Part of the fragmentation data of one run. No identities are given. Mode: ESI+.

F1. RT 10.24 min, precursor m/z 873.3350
strong (>30%): 573.4880 575.5032 577.5186 599.5036 855.7443
medium (5-30%): 601.5193
weak (<5%): 261.2210 263.2371 576.5073 837.7330

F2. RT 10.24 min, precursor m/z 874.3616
strong (>30%): 574.4907 575.5032 576.5062 578.5215 599.5027 600.5064 856.7479
medium (5-30%): 573.4873 577.5175 602.5204

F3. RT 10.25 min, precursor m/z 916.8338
strong (>30%): 605.5513 916.8437
medium (5-30%): 262.2531 575.5050 601.5165 603.5350 612.6102 898.8605 899.7729
weak (<5%): 264.2702

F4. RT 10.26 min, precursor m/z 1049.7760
strong (>30%): 195.0365 953.7593 1049.7679
medium (5-30%): 116.9704 623.4832 671.5194 1046.4115

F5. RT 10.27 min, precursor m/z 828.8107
strong (>30%): 828.8129
medium (5-30%): 184.0746 236.2403 250.2532 572.4657 572.5774
weak (<5%): 264.2716 550.4962 571.4711 826.1277

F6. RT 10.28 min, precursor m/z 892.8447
strong (>30%): 577.5185 892.8421
medium (5-30%): 262.2535 605.5530 612.6073
weak (<5%): 264.2676 603.5294 612.5038 619.5305 624.5049

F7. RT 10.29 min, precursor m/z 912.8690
strong (>30%): 632.6318 894.8563 912.8650
medium (5-30%): 589.5174 590.5223 591.5255 615.5298 630.6171 650.6446 895.7655

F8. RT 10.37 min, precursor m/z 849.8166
strong (>30%): 550.4909 552.5062 575.5031 576.5064 578.5214
medium (5-30%): 549.4881 551.5028 577.5181 604.5370
weak (<5%): 832.7449

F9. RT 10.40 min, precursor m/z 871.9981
strong (>30%): 262.2525 263.2580 264.2717 265.2695 266.2770 575.5011 576.5034 588.6027 589.6105 614.6091

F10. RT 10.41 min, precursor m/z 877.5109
strong (>30%): 575.5007 576.5064 577.5121 578.5206 579.5252 601.5145 602.5208 603.5247
medium (5-30%): 604.5297 859.7625

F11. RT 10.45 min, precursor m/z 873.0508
strong (>30%): 573.4897 575.5052 599.4993 601.5150
medium (5-30%): 577.5147 602.5245 616.6016 837.7318 855.7455 870.0175

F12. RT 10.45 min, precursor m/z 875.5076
strong (>30%): 575.5035 576.5070 577.5190 578.5227 601.5180 602.5234
medium (5-30%): 603.5345 604.5366 857.7612 858.7645

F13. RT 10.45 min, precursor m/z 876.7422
strong (>30%): 576.5056 577.5112 578.5214 579.5252 602.5214 603.5256
medium (5-30%): 575.5011 601.5181 605.5413 859.7634

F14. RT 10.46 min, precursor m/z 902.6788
strong (>30%): 601.5178 602.5236 603.5284 604.5392 605.5421 885.7826
medium (5-30%): 578.5237 600.5080 628.5388 629.5407

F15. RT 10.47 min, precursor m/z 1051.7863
strong (>30%): 195.0355 1051.7773
medium (5-30%): 116.9702 893.7604
weak (<5%): 184.0718 635.6371 905.7515

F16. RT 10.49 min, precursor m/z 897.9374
strong (>30%): 894.7599
medium (5-30%): 264.2691 612.5122 624.5090
weak (<5%): 265.2719 469.3739 599.4938 615.5118 894.8408 895.0044

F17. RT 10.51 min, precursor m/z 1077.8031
strong (>30%): 195.0368 1077.8073
weak (<5%): 116.9701 168.9840 999.7685 1001.7990 1030.8282

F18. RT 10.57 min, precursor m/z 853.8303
strong (>30%): 552.5053 553.5096 554.5129 578.5204 579.5250 580.5272
medium (5-30%): 551.4991 577.5168

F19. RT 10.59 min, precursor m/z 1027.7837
strong (>30%): 957.7946 1027.7924
medium (5-30%): 116.9675 195.0347 603.5247 675.5533 907.7777
weak (<5%): 108.9253 168.9819 195.0544

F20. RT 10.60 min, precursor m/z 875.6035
strong (>30%): 577.5168 603.5343
medium (5-30%): 429.3793 575.5043 576.5079 578.5158 579.5405 601.6325 602.5132
weak (<5%): 875.6043

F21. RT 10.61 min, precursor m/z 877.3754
strong (>30%): 577.5187 603.5336
medium (5-30%): 575.5023 579.5324
weak (<5%): 265.2520 578.5230 604.5381

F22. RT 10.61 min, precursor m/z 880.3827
strong (>30%): 578.5209 579.5276 580.5278 604.5382 605.5441 606.5421
medium (5-30%): 577.5157 581.5465 608.5710
weak (<5%): 578.7487

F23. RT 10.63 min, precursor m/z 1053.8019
strong (>30%): 195.0358 1053.8091
medium (5-30%): 602.5167
weak (<5%): 1050.4530

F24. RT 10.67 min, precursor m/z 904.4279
strong (>30%): 602.5208 603.5331 604.5369 606.5543
medium (5-30%): 601.5192 605.5450 630.5545 886.7889
weak (<5%): 578.5320 607.5636

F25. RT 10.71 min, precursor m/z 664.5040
strong (>30%): 496.2630 552.3329 629.5469
medium (5-30%): 369.3643 495.2710 608.4049

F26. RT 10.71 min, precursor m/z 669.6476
strong (>30%): 370.3571 371.3585 372.3628
medium (5-30%): 147.1194 148.1215 162.1360 369.3522
weak (<5%): 135.1132 161.1321 245.2206

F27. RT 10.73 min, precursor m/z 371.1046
strong (>30%): 116.9691 195.0362
medium (5-30%): 134.9796 268.9482 310.9979 329.0088 353.0420
weak (<5%): 176.1491 184.8549 371.1056

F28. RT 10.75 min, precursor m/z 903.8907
strong (>30%): 603.5342 604.5374 606.5552
medium (5-30%): 575.5020 576.5077 580.5350 602.5200 605.5510 629.5516 630.5514

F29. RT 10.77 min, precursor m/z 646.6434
strong (>30%): 646.6448
medium (5-30%): 264.2687 266.2790 278.2895 296.2987 628.6469
weak (<5%): 264.2859 282.2776

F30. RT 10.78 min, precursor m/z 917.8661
strong (>30%): 603.5303 604.5373 617.5490 618.5531 899.9019
medium (5-30%): 575.5027 576.5052 619.5623 620.5702 644.5650

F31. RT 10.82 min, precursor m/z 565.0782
strong (>30%): 195.0363 371.0539
medium (5-30%): 310.9958 329.0059 565.0817
weak (<5%): 116.9664 268.9510 353.0460

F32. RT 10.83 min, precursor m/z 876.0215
strong (>30%): 575.5009 576.5050 577.5204 578.5225 601.5239 602.5256
medium (5-30%): 603.5328 604.5342 857.7101 858.7604

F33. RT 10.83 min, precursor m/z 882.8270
strong (>30%): 882.8361
medium (5-30%): 552.5032 553.5109 579.5322 580.5338 581.5395 582.5450 607.5588 608.5665 609.5720

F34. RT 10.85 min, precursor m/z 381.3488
strong (>30%): 219.8833 303.9806 381.3495
medium (5-30%): 116.9706 158.8531 159.1145 320.9700 320.9978 321.2097 363.9941

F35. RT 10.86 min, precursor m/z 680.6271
strong (>30%): 369.3486 383.3658 663.4536 680.6223
medium (5-30%): 189.1721 233.2240 607.4373
weak (<5%): 381.3493

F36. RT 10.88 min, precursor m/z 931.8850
strong (>30%): 604.5372 631.5644 632.5688 634.5833
medium (5-30%): 602.5219 603.5331 606.5519 630.5538 633.5809 914.8242

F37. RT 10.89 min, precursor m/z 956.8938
strong (>30%): 601.5179 657.5808 659.5958 939.8346
medium (5-30%): 599.5040 603.5323 629.5493 631.5625 655.5648 683.5977

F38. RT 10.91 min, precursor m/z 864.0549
strong (>30%): 563.5390 564.5432 589.5543 590.5565
medium (5-30%): 577.5202 578.5214 846.7960
weak (<5%): 604.5402

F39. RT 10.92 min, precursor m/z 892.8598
strong (>30%): 591.5343 593.5496 605.5504 619.5646
medium (5-30%): 551.5052 577.5176 579.5341 871.7719
weak (<5%): 607.5673 827.6669

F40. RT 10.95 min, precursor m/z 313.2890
strong (>30%): 149.0245 313.2893
medium (5-30%): 91.0573 135.1192 149.1348 163.1523 189.1591 203.1914 205.0863
weak (<5%): 253.2181

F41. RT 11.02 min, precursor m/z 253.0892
strong (>30%): 59.0648 116.9687 195.0361
medium (5-30%): 134.9787 253.0895
weak (<5%): 114.9549

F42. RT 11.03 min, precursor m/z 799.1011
strong (>30%): 217.0177 411.0455 605.0746
medium (5-30%): 587.0597 799.0894
weak (<5%): 393.0346

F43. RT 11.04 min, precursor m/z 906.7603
strong (>30%): 605.5488 607.5635
medium (5-30%): 577.5178 633.5798 906.7581

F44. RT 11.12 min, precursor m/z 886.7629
strong (>30%): 886.7684
medium (5-30%): 165.0906 429.3710
weak (<5%): 179.1178 205.1167 458.3905 804.5474 879.7421 883.9616 883.9973

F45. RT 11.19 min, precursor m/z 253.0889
strong (>30%): 59.0644 116.9689 195.0359
medium (5-30%): 134.9783 253.0890
weak (<5%): 88.9392 114.9520 152.9887

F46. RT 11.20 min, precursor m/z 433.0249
strong (>30%): 239.0001
medium (5-30%): 217.0195 239.0868 433.0223
weak (<5%): 196.0386

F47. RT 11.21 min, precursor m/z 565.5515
strong (>30%): 371.0519 565.5508
medium (5-30%): 195.0350 329.0088 372.0571
weak (<5%): 268.9527 328.9925 371.2358

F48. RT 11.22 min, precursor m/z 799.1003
strong (>30%): 217.0184 411.0475 605.0735
medium (5-30%): 587.0568 799.0992
weak (<5%): 393.0332

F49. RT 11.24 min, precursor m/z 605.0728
strong (>30%): 217.0182 411.0465
medium (5-30%): 605.0753
weak (<5%): 587.0513

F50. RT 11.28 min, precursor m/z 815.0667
strong (>30%): 427.0126 603.0283 621.0402 797.0593 815.0758
medium (5-30%): 324.9045
weak (<5%): 184.0725 601.1093 619.1091 621.0048

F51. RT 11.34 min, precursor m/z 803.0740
strong (>30%): 393.0369 609.0485 803.0721
weak (<5%): 217.0192

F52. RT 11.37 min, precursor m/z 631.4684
strong (>30%): 631.4695
medium (5-30%): 243.0916 263.1232 323.1192 437.1227 437.1941 563.4423
weak (<5%): 195.1013 563.4796 571.0685

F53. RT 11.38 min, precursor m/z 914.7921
strong (>30%): 914.7936
medium (5-30%): 165.0903 429.3733 486.4301
weak (<5%): 911.8792

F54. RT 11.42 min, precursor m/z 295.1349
strong (>30%): 116.9684 195.0356 237.0827
medium (5-30%): 134.9785
weak (<5%): 237.8274

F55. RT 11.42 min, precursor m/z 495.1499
strong (>30%): 259.0645
medium (5-30%): 217.0173 238.9976 453.9859
weak (<5%): 259.0920 434.9864

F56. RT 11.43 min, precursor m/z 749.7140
strong (>30%): 749.7172
weak (<5%): 184.0735 185.0806 303.2372 369.3544 385.2988 462.2995 714.5960 746.9939

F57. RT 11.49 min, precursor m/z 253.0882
strong (>30%): 59.0642 116.9689 195.0364
medium (5-30%): 134.9798 253.0901
weak (<5%): 114.9533

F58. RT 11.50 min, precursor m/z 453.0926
strong (>30%): 217.0178 259.0648 453.0938

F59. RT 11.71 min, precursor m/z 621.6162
strong (>30%): 621.6174
medium (5-30%): 195.0339 426.9993
weak (<5%): 57.0712 71.0916 279.1121 297.2770 427.2635 509.1923 565.2411

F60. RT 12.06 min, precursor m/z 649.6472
strong (>30%): 649.6458
weak (<5%): 259.0604 454.9959 455.0136

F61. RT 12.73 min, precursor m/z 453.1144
strong (>30%): 217.0176 259.0649

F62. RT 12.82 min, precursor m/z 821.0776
strong (>30%): 393.0374 433.0258 609.0488 626.9975 627.0518 803.0668
medium (5-30%): 217.0168 239.0000 450.9781 540.8896

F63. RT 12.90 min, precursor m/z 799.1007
strong (>30%): 217.0179 411.0457 587.0527 605.0746
medium (5-30%): 781.0822 799.1032

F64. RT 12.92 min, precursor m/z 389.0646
strong (>30%): 116.9687 195.0360
medium (5-30%): 134.9788 371.0538 389.0648

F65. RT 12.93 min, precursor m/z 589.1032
strong (>30%): 395.0700
medium (5-30%): 201.0427

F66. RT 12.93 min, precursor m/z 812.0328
strong (>30%): 618.0023 812.0342
medium (5-30%): 441.9786 442.0039
weak (<5%): 515.8929

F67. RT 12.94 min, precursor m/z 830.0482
strong (>30%): 441.9865 618.0052 812.0338
medium (5-30%): 812.0861 830.0381
weak (<5%): 371.8764 531.8987 636.0206

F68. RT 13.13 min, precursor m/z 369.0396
strong (>30%): 369.0400
medium (5-30%): 116.9687 193.0193 195.0354 326.9886
weak (<5%): 156.9994

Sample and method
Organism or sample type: Homo sapiens
Material: plasma
Method: QTOF positive mode
Dataset: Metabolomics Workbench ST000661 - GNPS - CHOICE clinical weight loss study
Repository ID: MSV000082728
